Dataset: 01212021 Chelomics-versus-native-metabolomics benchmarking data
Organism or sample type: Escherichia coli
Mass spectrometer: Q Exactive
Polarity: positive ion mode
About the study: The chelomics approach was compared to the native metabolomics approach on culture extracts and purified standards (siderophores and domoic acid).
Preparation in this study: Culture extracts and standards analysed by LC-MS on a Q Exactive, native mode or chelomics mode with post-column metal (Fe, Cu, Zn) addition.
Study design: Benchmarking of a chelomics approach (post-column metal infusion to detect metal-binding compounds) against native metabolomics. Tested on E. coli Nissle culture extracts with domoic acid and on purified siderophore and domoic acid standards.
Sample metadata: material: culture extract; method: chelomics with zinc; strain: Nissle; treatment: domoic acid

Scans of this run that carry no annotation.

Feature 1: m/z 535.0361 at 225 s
142.0685 | 90; 144.0840 | 87; 188.0742 | 937; 259.9703 | 68; 293.9575 | 192; 301.9808 | 283; 302.9890 | 999; 347.9691 | 146; 348.9768 | 508; 535.0358 | 543

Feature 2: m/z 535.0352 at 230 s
142.0689 | 90; 144.0847 | 103; 183.9516 | 97; 188.0742 | 839; 293.9579 | 164; 301.9810 | 335; 302.9889 | 999; 347.9693 | 141; 348.9766 | 499; 535.0361 | 590

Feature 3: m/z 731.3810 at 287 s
86.0966 | 999; 87.1001 | 131; 157.0977 | 367; 159.0926 | 195; 183.1501 | 233; 185.0930 | 233; 201.1244 | 187; 244.1087 | 152; 326.1724 | 152; 414.2081 | 187

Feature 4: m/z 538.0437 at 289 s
304.9891 | 302; 322.9819 | 268; 350.9769 | 999

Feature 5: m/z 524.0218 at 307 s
86.0966 | 28; 120.0809 | 25; 128.0531 | 27; 156.0479 | 56; 290.9997 | 27; 304.9893 | 412; 322.9820 | 318; 345.9859 | 25; 350.9772 | 999; 480.0263 | 21

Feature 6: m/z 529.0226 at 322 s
86.0966 | 105; 248.0007 | 59; 266.0113 | 171; 276.0070 | 46; 293.9884 | 796; 309.9828 | 41; 311.9990 | 78; 327.9759 | 66; 355.9713 | 999; 529.0219 | 41

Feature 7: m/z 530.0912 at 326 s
86.0965 | 26; 159.0919 | 22; 178.0321 | 22; 208.0429 | 52; 315.0291 | 121; 325.0138 | 128; 343.0243 | 999; 512.0799 | 29

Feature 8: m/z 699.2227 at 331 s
172.0969 | 65; 204.0691 | 101; 291.0833 | 173; 323.0555 | 293; 379.0815 | 67; 424.1030 | 125; 476.1349 | 76; 494.1452 | 999; 681.2105 | 79; 699.2226 | 600

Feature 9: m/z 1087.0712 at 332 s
266.0125 | 79; 293.9884 | 462; 295.9868 | 343; 355.9304 | 93; 355.9713 | 999; 356.9762 | 205; 357.9682 | 846; 543.0424 | 110; 545.0353 | 131; 1054.6985 | 70

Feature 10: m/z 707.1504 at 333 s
190.0325 | 430; 200.0742 | 96; 212.0744 | 223; 227.0851 | 108; 295.0569 | 107; 364.1147 | 405; 365.0992 | 999; 390.1309 | 439; 602.1090 | 345; 707.1523 | 839

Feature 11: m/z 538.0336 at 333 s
142.0686 | 673; 291.0000 | 413; 297.9405 | 999; 305.9870 | 781; 322.9720 | 742; 350.9671 | 673; 351.9749 | 506; 352.9826 | 554; 466.9969 | 759; 538.0337 | 509

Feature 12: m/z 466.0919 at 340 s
114.0373 | 265; 166.0688 | 388; 173.0713 | 196; 174.0791 | 116; 210.0587 | 462; 211.0661 | 110; 226.0771 | 118; 259.0573 | 362; 404.0934 | 254; 448.0825 | 999
